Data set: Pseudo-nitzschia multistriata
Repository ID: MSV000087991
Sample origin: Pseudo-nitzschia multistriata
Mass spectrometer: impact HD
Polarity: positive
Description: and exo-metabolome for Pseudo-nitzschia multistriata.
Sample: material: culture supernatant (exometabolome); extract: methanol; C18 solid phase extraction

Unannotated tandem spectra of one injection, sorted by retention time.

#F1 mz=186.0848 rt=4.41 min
82.020:231
83.004:43
138.057:50
150.059:36
168.071:30
186.085:999

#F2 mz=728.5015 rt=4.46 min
117.054:84
175.103:131
184.046:177
186.095:57
233.153:70
389.242:78
447.287:60
685.437:308
686.442:122
728.500:999

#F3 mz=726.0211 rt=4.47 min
117.053:718
175.105:459
186.095:323
447.281:259
551.321:325
563.371:251
607.391:342
663.451:354
685.435:999
686.444:583

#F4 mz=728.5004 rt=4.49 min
117.053:95
184.047:115
389.241:75
447.287:78
505.331:76
583.372:110
584.376:62
685.437:332
686.443:131
728.501:999

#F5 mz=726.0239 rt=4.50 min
117.052:105
551.323:141
582.366:999
583.371:580
584.374:140
639.438:534
640.445:241
664.464:138
685.437:464
686.440:220

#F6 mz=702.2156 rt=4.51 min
223.040:401
225.021:183
284.992:333
299.046:536
355.058:999
356.059:330
357.056:187
359.017:507
371.090:248
429.081:228

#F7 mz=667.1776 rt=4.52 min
167.025:260
225.020:245
239.074:293
284.992:170
299.046:207
355.058:234
359.017:999
360.017:332
361.015:193
429.082:209

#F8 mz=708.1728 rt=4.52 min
223.041:137
299.047:147
301.044:173
355.059:155
356.059:212
357.056:331
358.057:222
360.018:119
361.015:189
708.173:999

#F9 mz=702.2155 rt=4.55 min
223.040:447
225.020:232
284.992:358
299.046:601
355.058:999
356.059:345
357.056:178
359.017:535
360.017:162
371.091:185

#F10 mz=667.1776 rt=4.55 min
91.014:245
167.025:250
225.020:369
239.073:455
284.994:259
299.048:223
359.017:999
360.016:383
361.014:327
429.085:280

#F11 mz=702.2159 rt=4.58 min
223.041:435
225.020:200
284.994:305
299.045:757
300.046:184
355.058:999
356.060:317
359.017:514
371.094:246
429.081:182

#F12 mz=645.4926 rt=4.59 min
139.040:99
168.050:140
209.092:185
253.120:94
329.141:103
341.142:108
642.343:101
643.458:183
643.529:165
645.493:999

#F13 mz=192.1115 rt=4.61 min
64.989:29
91.011:534
92.014:35
100.035:24
109.025:128
118.027:22
119.012:999
120.017:54
192.113:83

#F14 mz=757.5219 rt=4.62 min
99.038:58
117.052:87
175.104:100
184.045:233
233.156:58
355.059:61
389.245:80
447.285:81
563.370:59
757.524:999

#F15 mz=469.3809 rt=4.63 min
123.004:81
123.042:114
137.021:152
179.041:117
223.076:83
237.091:132
239.067:94
251.102:92
353.159:72
469.380:999

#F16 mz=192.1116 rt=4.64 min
91.011:497
92.014:43
109.025:180
118.028:46
119.012:999
120.017:99
192.113:101

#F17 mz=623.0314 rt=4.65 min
393.962:179
413.970:100
415.963:106
455.983:126
475.988:231
477.984:261
540.003:913
541.005:100
558.012:260
623.031:999

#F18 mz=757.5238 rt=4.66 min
117.054:87
159.108:72
175.106:121
184.046:514
299.044:160
355.057:97
389.240:73
447.280:114
621.424:96
757.524:999

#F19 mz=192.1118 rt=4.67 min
71.996:23
91.010:533
92.015:45
109.024:187
110.030:30
119.013:999
120.018:92
192.111:114

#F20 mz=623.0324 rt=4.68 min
393.962:192
413.969:103
415.962:101
455.980:216
475.987:202
477.984:329
540.003:930
541.005:121
558.015:322
623.033:999

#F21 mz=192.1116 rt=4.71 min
91.011:492
92.014:45
100.033:31
109.025:188
118.028:46
119.012:999
120.017:60
192.113:91

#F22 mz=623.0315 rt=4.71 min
331.941:103
393.961:179
413.969:128
415.963:140
455.981:190
475.986:188
477.983:348
540.004:963
558.014:287
623.033:999

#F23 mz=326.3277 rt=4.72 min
74.012:68
98.943:224
121.065:30
123.043:39
128.017:53
153.059:38
174.029:35
183.039:36
284.317:90
326.328:999

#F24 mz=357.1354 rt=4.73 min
87.980:107
103.035:100
107.044:79
123.042:114
137.060:70
140.046:46
147.082:54
265.129:49
355.266:84
357.135:999

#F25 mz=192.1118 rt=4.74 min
64.990:33
71.997:27
91.011:582
92.017:25
109.025:199
118.027:26
119.012:999
120.018:44
192.111:110

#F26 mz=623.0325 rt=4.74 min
393.961:179
413.968:149
415.966:104
455.980:193
475.988:227
477.984:346
540.003:876
541.005:128
558.016:327
623.032:999

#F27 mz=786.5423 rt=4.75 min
117.053:136
122.059:236
124.050:209
175.105:107
184.046:999
185.052:87
357.135:80
505.335:99
607.391:78
786.542:903

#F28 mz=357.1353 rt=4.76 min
72.032:51
87.977:136
103.034:150
109.025:75
142.911:45
281.113:49
316.928:43
355.157:47
355.275:95
357.134:999

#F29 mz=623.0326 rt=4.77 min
393.960:193
413.969:120
415.965:101
455.981:172
475.989:188
477.985:330
540.003:858
541.005:103
558.014:333
623.031:999

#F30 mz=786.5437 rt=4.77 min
99.039:66
117.051:82
122.060:158
124.048:103
184.046:871
233.153:86
357.133:67
505.336:66
607.392:94
786.546:999

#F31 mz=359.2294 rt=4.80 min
87.977:45
109.027:10
113.020:10
123.042:9
124.049:9
137.064:12
139.042:13
153.061:9
357.136:112
359.229:999

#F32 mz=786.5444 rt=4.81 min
117.054:83
122.059:260
124.049:147
184.046:999
355.149:72
381.180:67
505.332:74
607.388:75
663.455:79
786.543:510

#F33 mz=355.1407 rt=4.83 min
97.024:48
103.034:167
109.064:98
111.004:58
123.004:58
125.058:46
142.905:779
181.054:45
235.106:58
355.140:999

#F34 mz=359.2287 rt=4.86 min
87.977:39
109.027:17
113.022:12
129.034:10
137.062:11
139.077:11
185.087:9
334.928:9
357.136:122
359.229:999

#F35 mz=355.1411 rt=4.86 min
87.979:126
103.034:371
104.039:83
109.064:49
142.905:999
160.919:51
181.053:53
209.050:53
275.173:112
355.140:917

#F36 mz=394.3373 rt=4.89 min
134.061:144
135.064:14
322.238:64
323.244:55
324.249:9
394.337:999

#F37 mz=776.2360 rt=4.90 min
223.041:297
284.993:237
299.046:531
300.046:133
355.058:999
356.059:337
357.056:196
359.017:436
371.090:315
429.081:222

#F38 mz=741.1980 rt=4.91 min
149.012:171
167.025:403
225.020:211
239.073:294
299.046:999
300.046:259
355.058:163
359.017:549
360.017:166
415.028:222

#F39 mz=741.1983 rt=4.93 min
149.012:159
167.025:421
225.020:210
239.074:312
299.045:999
300.046:261
344.964:150
359.016:533
360.018:168
415.028:168

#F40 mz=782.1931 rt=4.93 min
223.041:146
299.047:243
300.048:185
301.043:235
355.057:263
356.058:281
357.057:438
358.056:224
361.015:225
782.192:999

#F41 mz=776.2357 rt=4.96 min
223.041:313
284.993:248
299.045:686
300.046:155
355.058:999
356.058:400
357.056:218
359.017:563
371.090:296
429.081:226

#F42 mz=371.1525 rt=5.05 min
123.004:77
128.016:120
160.014:283
174.028:84
193.070:87
209.054:223
223.073:71
279.097:94
368.407:102
371.151:999

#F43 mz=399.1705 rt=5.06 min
103.033:18
137.023:20
142.905:174
160.918:29
179.071:16
239.068:17
267.103:16
275.186:23
319.207:71
399.170:999

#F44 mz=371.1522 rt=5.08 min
97.022:77
123.042:80
128.017:119
151.039:87
160.013:282
174.028:88
193.072:157
209.055:86
255.103:72
371.153:999

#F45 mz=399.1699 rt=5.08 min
93.027:19
97.022:26
123.006:31
123.044:28
142.904:301
144.902:26
151.114:19
153.026:20
319.208:75
399.169:999

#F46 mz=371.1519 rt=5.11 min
121.062:67
123.043:92
123.079:56
128.017:155
160.010:176
165.023:56
174.027:54
193.067:55
369.251:47
371.154:999

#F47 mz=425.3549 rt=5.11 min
71.036:71
81.024:216
85.056:212
109.026:531
110.028:83
123.042:112
127.039:499
128.045:112
155.038:999
156.042:167

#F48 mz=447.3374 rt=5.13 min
123.046:72
125.060:79
137.048:47
181.093:56
223.103:57
321.190:62
419.161:51
445.241:74
445.310:97
447.338:999

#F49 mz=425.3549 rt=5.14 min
71.038:79
81.024:322
85.059:184
109.026:365
124.048:58
127.040:366
155.039:999
156.043:98
165.059:55
341.249:62

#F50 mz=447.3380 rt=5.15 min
109.061:71
121.062:56
123.045:102
124.046:56
186.088:55
321.189:93
444.202:79
445.197:92
445.310:103
447.338:999

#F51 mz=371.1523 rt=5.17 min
123.005:140
123.046:81
128.017:197
135.043:93
160.011:120
174.030:147
193.069:67
368.380:165
369.378:123
371.154:999

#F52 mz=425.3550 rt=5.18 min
81.025:218
109.024:267
127.040:293
155.039:999
156.043:113
237.090:93
341.255:172
342.260:141
343.262:106
423.228:89

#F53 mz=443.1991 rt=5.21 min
123.005:22
142.905:155
144.904:11
160.919:23
169.054:13
319.212:11
323.244:12
339.236:13
363.234:64
443.199:999

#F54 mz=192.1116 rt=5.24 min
91.011:645
100.037:47
109.024:179
110.028:27
118.030:28
119.012:999
120.013:97
146.064:25
164.079:28
192.113:100

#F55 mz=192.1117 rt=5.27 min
91.011:505
92.013:25
109.025:109
118.027:22
119.012:999
120.016:67
148.076:26
192.112:102

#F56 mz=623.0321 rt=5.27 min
393.958:140
413.967:85
415.966:110
455.980:140
475.988:163
477.982:346
540.003:888
541.006:99
558.013:267
623.031:999

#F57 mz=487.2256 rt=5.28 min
97.023:14
142.904:126
209.057:21
367.271:74
407.264:37
408.264:16
485.239:14
485.339:33
485.391:18
487.226:999

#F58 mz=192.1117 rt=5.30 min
71.996:33
91.011:612
100.035:80
109.026:280
118.029:49
119.012:999
120.016:118
120.044:31
134.062:40
192.111:73

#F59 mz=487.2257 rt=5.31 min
123.006:24
123.045:17
124.048:27
142.904:125
181.054:39
209.054:20
367.270:70
407.270:25
408.265:20
487.227:999

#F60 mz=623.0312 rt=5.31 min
331.940:108
351.948:105
393.962:290
413.968:155
455.982:215
475.988:226
477.983:338
540.004:924
558.016:260
623.031:999

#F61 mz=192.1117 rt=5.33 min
71.998:36
91.011:587
92.014:68
95.008:34
107.928:36
109.026:273
119.013:999
120.017:82
148.079:30
192.114:110

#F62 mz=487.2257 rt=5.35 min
142.905:115
186.088:42
195.080:49
197.054:47
209.052:72
283.093:41
407.264:42
485.240:57
485.377:60
487.227:999

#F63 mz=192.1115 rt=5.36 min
64.987:34
91.011:565
100.035:40
107.044:34
109.026:126
119.012:999
120.016:96
120.042:51
134.061:36
192.111:102

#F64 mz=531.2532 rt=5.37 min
142.905:39
251.025:60
307.096:131
363.160:277
411.297:86
419.230:40
451.293:33
529.270:28
529.398:31
531.255:999

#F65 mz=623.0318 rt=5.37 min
393.961:215
413.965:142
455.980:198
475.986:188
477.985:334
540.002:999
558.013:338
620.312:229
621.312:130
623.031:941

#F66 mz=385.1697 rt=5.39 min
95.042:105
97.021:67
98.942:112
123.003:117
137.024:78
179.041:77
237.091:91
255.096:125
383.194:72
385.170:999

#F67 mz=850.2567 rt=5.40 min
223.041:203
284.992:209
299.046:404
355.058:999
356.059:349
357.056:178
359.017:379
360.018:127
371.090:325
429.081:222

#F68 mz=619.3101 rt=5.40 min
393.961:96
413.972:66
415.967:67
455.981:83
475.989:128
477.984:170
499.353:54
540.004:594
558.014:165
619.311:999

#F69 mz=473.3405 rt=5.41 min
123.003:197
123.042:79
251.027:999
252.027:128
307.096:952
363.162:581
364.168:85
419.226:165
471.318:102
473.340:898

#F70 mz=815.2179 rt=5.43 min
167.026:379
225.020:237
239.073:541
284.991:318
299.046:819
300.046:226
355.058:999
356.059:342
357.056:202
359.016:359

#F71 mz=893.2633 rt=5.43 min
167.025:160
223.041:188
239.074:181
299.045:403
355.058:999
356.059:333
357.056:181
359.017:420
371.090:225
429.081:247

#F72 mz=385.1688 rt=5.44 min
122.059:42
123.004:56
135.050:36
163.043:43
225.020:86
237.089:39
255.103:64
299.047:34
325.144:39
385.168:999

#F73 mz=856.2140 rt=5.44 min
299.047:503
301.044:377
355.057:789
356.059:587
357.056:871
358.056:402
359.017:390
361.014:404
665.370:834
856.212:999

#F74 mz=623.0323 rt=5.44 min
393.962:178
413.967:126
415.963:94
455.980:238
475.990:190
477.984:447
540.002:855
558.015:298
620.313:133
623.032:999

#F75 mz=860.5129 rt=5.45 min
445.214:33
471.282:29
648.366:65
650.349:39
665.369:389
666.373:181
667.377:49
857.208:35
858.215:29
860.513:999

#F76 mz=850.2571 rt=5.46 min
223.041:209
284.991:174
299.046:386
355.058:999
356.060:388
357.054:143
359.017:425
360.017:121
371.091:267
429.083:208

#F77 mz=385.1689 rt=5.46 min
98.941:45
121.028:48
123.003:30
179.036:29
183.034:26
195.071:27
225.053:29
237.088:68
255.100:74
385.168:999

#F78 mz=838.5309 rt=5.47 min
109.062:227
139.042:183
149.102:160
151.116:391
167.112:242
173.050:97
195.112:999
196.117:148
385.170:79
738.511:124

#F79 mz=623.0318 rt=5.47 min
393.961:160
413.970:103
415.962:115
455.981:165
475.989:154
477.982:318
540.004:932
541.007:116
558.014:301
623.032:999

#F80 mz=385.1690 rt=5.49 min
83.014:31
98.942:93
123.005:61
137.021:50
177.060:36
181.058:67
197.055:42
255.100:80
383.188:45
385.168:999

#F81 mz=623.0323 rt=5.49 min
331.938:86
393.961:192
413.969:110
455.983:135
475.988:270
477.985:327
540.003:895
541.008:97
558.011:338
623.032:999

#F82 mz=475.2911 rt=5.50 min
123.004:142
147.082:73
251.027:999
255.099:71
307.095:815
363.160:799
364.166:210
387.161:66
473.288:62
473.339:166

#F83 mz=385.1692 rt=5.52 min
98.943:110
123.005:116
142.905:127
179.040:72
179.076:68
181.069:63
183.035:63
383.176:123
383.269:78
385.168:999

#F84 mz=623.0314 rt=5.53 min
331.939:114
393.962:206
415.963:164
455.980:183
475.989:261
477.984:304
540.003:772
541.005:124
558.011:247
623.031:999

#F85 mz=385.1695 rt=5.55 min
113.021:75
123.004:102
137.024:75
142.905:533
179.076:82
181.059:75
251.070:64
343.121:78
383.174:687
385.168:999

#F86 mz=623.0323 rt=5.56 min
393.960:115
413.967:111
415.963:130
455.981:172
475.988:151
477.981:231
540.003:867
541.004:103
558.015:284
623.032:999

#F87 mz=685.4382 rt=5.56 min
329.143:55
383.175:55
457.188:76
513.253:191
514.255:58
569.318:102
625.380:53
647.367:91
683.439:66
685.438:999

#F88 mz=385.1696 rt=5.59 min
109.029:66
123.043:139
139.036:66
142.904:504
197.051:70
237.090:141
255.096:155
303.218:61
383.176:749
385.167:999

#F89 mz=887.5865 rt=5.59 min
635.373:412
636.377:131
666.430:300
667.427:89
775.456:185
776.466:146
830.513:999
831.518:602
832.524:250
887.588:691

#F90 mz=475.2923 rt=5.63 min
123.004:47
251.026:846
252.032:115
307.094:999
308.100:151
309.104:43
363.162:764
364.165:225
419.225:80
473.337:66

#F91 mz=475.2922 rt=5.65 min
123.006:25
174.988:25
251.027:999
252.030:124
307.094:827
308.097:206
363.161:715
364.166:153
419.225:41
473.335:55

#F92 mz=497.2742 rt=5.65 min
137.024:60
193.059:55
197.050:33
209.058:33
223.074:53
237.090:61
441.210:324
442.211:81
495.258:48
497.277:999

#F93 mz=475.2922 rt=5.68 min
251.026:999
252.030:121
307.094:947
308.099:168
348.123:29
363.160:702
364.164:202
365.165:48
419.225:43
473.340:48

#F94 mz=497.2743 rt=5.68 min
179.040:55
223.071:50
237.088:113
251.068:65
267.100:55
323.134:53
385.147:52
441.208:360
442.210:100
497.277:999

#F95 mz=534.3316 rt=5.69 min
181.054:49
251.026:212
307.093:649
308.097:120
363.162:999
364.166:149
419.225:205
420.235:73
475.290:76
497.272:183

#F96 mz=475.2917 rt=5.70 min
123.004:47
147.084:64
251.027:999
252.030:108
307.094:713
308.099:178
363.161:573
364.163:164
419.224:43
473.338:66

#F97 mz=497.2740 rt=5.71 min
179.039:98
181.058:111
195.072:118
209.054:140
237.088:161
267.101:93
441.212:345
442.213:161
495.240:160
497.275:999

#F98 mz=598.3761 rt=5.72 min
122.059:160
123.003:48
124.050:999
125.052:86
181.058:38
209.055:37
237.090:50
363.161:36
427.199:137
595.384:57

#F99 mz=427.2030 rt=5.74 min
123.004:49
142.905:227
160.919:24
181.058:25
183.034:27
237.087:25
295.136:29
347.241:72
385.170:29
427.202:999

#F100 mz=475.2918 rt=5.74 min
123.043:64
173.049:50
251.026:999
252.028:124
307.094:926
308.097:131
325.257:78
363.161:676
364.164:176
473.336:163
